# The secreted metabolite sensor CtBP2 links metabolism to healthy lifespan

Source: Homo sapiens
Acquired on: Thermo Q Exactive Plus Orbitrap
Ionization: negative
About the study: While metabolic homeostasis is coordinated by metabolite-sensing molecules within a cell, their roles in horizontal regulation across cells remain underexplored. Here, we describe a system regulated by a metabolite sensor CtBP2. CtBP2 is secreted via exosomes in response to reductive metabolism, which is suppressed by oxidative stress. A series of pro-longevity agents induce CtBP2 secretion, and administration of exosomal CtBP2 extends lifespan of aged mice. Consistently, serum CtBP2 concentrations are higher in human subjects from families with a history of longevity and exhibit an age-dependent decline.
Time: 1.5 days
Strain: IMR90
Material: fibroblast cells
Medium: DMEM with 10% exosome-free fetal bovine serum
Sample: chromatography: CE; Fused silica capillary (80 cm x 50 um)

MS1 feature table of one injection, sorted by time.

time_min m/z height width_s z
17.26 133.011 5.2e3 5 -
17.29 101.024 1.2e4 6 -
17.29 242.991 8.8e3 15 -
17.30 115.004 5.0e4 4 1
17.30 135.018 2.0e4 8 1
17.30 71.014 5.2e3 5 -
17.30 782.808 5.1e3 4 -
17.31 274.025 9.3e3 8 1
17.32 230.991 1.1e5 10 1
17.32 145.014 5.2e4 8 -
17.32 275.021 3.7e4 9 1
17.32 365.012 1.4e4 10 1
17.32 89.024 1.2e4 9 -
17.32 133.029 4.6e3 9 -
17.33 115.004 6.1e4 5 -
17.33 328.968 2.2e4 9 -
17.33 101.024 1.3e4 3 -
17.33 267.036 9.9e3 7 -
17.33 71.014 7.0e3 4 -
17.36 194.988 5.8e3 15 -
17.37 108.996 4.1e4 19 -
17.37 75.562 1.9e4 5 -
17.38 133.017 7.2e3 6 -
17.38 80.963 5.3e3 18 -
17.39 96.968 8.2e3 6 -
17.41 76.970 1.7e4 8 -
17.41 98.974 8.0e3 6 -
17.41 96.960 5.4e3 5 -
17.42 555.994 5.5e3 6 -
17.43 115.004 2.5e4 4 -
17.44 75.562 1.9e4 5 -
17.47 76.970 1.7e4 7 -
17.48 158.925 1.2e4 25 -
17.49 94.981 4.7e4 7 -
17.53 108.996 3.7e4 3 -
17.54 154.947 4.8e3 64 -
17.56 76.970 1.8e4 3 -
17.59 254.913 7.0e3 49 -
17.59 297.153 5.9e3 23 -
17.60 236.903 1.3e4 49 -
17.61 76.970 1.9e4 12 -
17.61 80.963 6.5e3 17 -
17.64 280.983 5.0e3 18 -
17.65 176.936 4.9e4 10 -
17.65 108.996 3.7e4 3 -
17.65 432.856 1.1e4 49 -
17.66 94.981 5.2e4 21 -
17.66 174.947 4.5e4 23 -
17.67 75.562 2.2e4 12 -
17.67 194.988 6.0e3 29 -
17.71 334.879 1.8e4 47 -
17.73 108.996 3.8e4 7 -
17.76 176.936 4.2e4 3 -
17.81 444.972 5.4e3 7 -
17.81 176.936 4.9e4 12 -
17.81 108.996 4.1e4 4 -
17.81 76.970 1.9e4 4 -
17.85 75.562 1.9e4 2 -
17.85 158.925 1.4e4 11 -
17.85 110.985 9.5e3 281 -
17.85 80.963 5.8e3 14 -
17.89 76.970 1.8e4 6 -
17.90 158.925 1.4e4 8 -
17.91 512.822 2.8e4 51 -
17.95 75.562 1.8e4 2 -
17.97 174.947 3.6e4 4 -
17.97 414.845 8.8e3 51 -
17.99 352.890 5.4e3 47 -
18.01 76.970 1.8e4 5 -
18.01 194.988 6.2e3 5 -
18.01 608.836 7.1e3 53 -
18.03 174.947 3.9e4 4 -
18.03 158.925 1.2e4 3 -
18.07 76.970 2.0e4 6 -
18.07 158.925 1.2e4 6 -
18.07 96.971 5.9e3 9 -
18.08 176.936 4.8e4 8 -
18.09 98.974 8.3e3 6 -
18.13 108.996 3.6e4 4 -
18.13 94.981 5.1e4 7 -
18.14 76.970 2.2e4 4 -
18.14 555.994 6.1e3 7 -
18.15 176.936 4.6e4 9 -
18.15 159.527 1.6e4 2 -
18.16 108.996 3.8e4 9 -
18.17 194.988 5.7e3 22 -
18.18 159.527 4.5e4 2 -
18.18 75.562 1.9e4 5 -
18.18 78.960 5.0e3 6 -
18.19 494.969 5.0e3 3 -
18.19 423.161 4.8e3 42 -
18.20 216.051 9.1e3 3 -
18.20 80.963 6.1e3 5 -
18.22 94.981 4.9e4 3 -
18.22 96.971 5.9e3 6 -
18.24 76.970 1.7e4 7 -
18.24 172.061 8.6e3 3 -
18.26 128.035 5.5e3 10 -
18.26 110.025 2.5e4 5 -
18.26 614.996 7.7e3 11 -
18.26 146.046 6.5e3 5 1
18.26 740.111 5.6e3 9 -
18.26 809.946 4.5e3 10 -
18.27 342.044 6.1e3 9 -
18.28 159.527 2.7e5 9 2
18.28 418.039 2.4e5 10 1
18.28 516.016 5.8e4 12 -
18.28 75.562 1.9e4 6 -
18.28 172.061 1.2e4 7 1
18.28 111.009 7.8e3 10 -
18.28 137.532 7.6e3 8 -
18.28 196.061 6.7e3 9 -
18.29 302.052 1.8e5 10 1
18.29 240.051 6.0e4 10 1
18.29 613.993 5.7e4 13 -
18.29 739.108 2.3e4 8 -
18.29 641.131 1.4e4 7 1
18.29 128.527 1.1e4 8 -
18.29 837.087 5.2e3 8 -
18.29 440.021 4.7e3 9 -
18.30 110.025 2.8e4 6 1
18.31 216.051 2.9e4 9 -
18.31 284.041 1.1e4 10 -
18.33 76.970 1.8e4 4 -
18.33 711.969 2.0e4 12 -
18.33 517.019 8.1e3 12 1
18.34 96.960 8.4e3 6 -
18.36 75.562 2.0e4 7 -
18.37 76.970 1.9e4 3 -
18.40 76.970 1.9e4 8 -
18.42 94.981 5.0e4 3 -
18.45 176.936 4.3e4 12 -
18.46 98.974 9.2e3 5 -
18.49 174.947 4.4e4 11 -
18.53 73.029 1.3e4 110 -
18.54 94.981 5.3e4 9 -
18.54 108.996 3.9e4 7 -
18.55 176.936 5.0e4 12 -
18.58 98.974 8.9e3 15 -
18.59 76.970 2.0e4 8 -
18.59 244.985 6.1e3 214 -
18.61 94.981 5.0e4 6 -
18.61 75.562 2.0e4 12 -
18.62 409.145 5.2e3 32 -
18.64 75.562 1.9e4 4 -
18.66 555.994 5.2e3 4 -
18.70 108.996 4.2e4 5 -
18.71 608.836 7.5e3 80 -
18.71 75.562 2.0e4 6 -
18.74 174.947 3.6e4 4 -
18.74 76.970 1.7e4 7 -
18.75 207.012 5.6e3 56 -
18.77 108.996 3.9e4 6 -
18.77 176.936 4.2e4 2 -
18.77 141.017 1.4e4 17 -
18.79 96.960 7.8e3 8 -
18.80 423.161 4.7e3 66 -
18.82 176.936 4.7e4 7 -
18.82 108.996 3.9e4 2 -
18.83 94.981 5.4e4 17 -
18.83 75.562 2.0e4 5 -
18.83 432.856 1.1e4 76 -
18.84 80.963 5.8e3 21 -
18.87 352.890 5.9e3 80 -
18.88 154.947 5.0e3 168 -
18.92 108.996 3.9e4 8 -
18.93 254.913 5.6e3 79 -
18.95 76.970 2.0e4 12 -
18.99 146.046 4.5e3 3 -
19.01 176.936 4.3e4 3 -
19.02 75.562 2.0e4 24 -
19.02 158.925 1.5e4 26 -
19.04 76.970 2.0e4 8 -
19.06 158.925 1.2e4 5 -
19.07 176.936 4.7e4 3 -
19.07 80.963 6.0e3 24 -
19.08 94.981 4.9e4 5 -
19.09 108.996 3.7e4 8 -
19.09 98.974 1.0e4 36 -
19.16 76.970 1.8e4 5 -
19.16 158.925 1.2e4 3 -
19.23 176.936 4.7e4 15 -
19.23 76.970 1.8e4 4 -
19.24 174.947 4.3e4 10 -
19.25 108.996 4.0e4 8 -
19.28 255.233 2.9e4 286 -
19.28 108.996 3.5e4 2 -
19.30 75.562 2.0e4 3 -
19.31 94.981 4.9e4 9 -
19.34 108.996 4.0e4 5 -
19.35 94.981 5.4e4 4 -
19.35 76.970 2.1e4 5 -
19.35 75.562 2.1e4 3 -
19.35 158.925 1.4e4 13 -
19.35 98.974 1.0e4 15 -
19.35 80.963 5.2e3 5 -
19.35 572.789 4.6e3 59 -
19.36 412.882 9.5e3 83 -
19.38 96.960 8.4e3 4 -
19.39 115.004 3.2e4 3 -
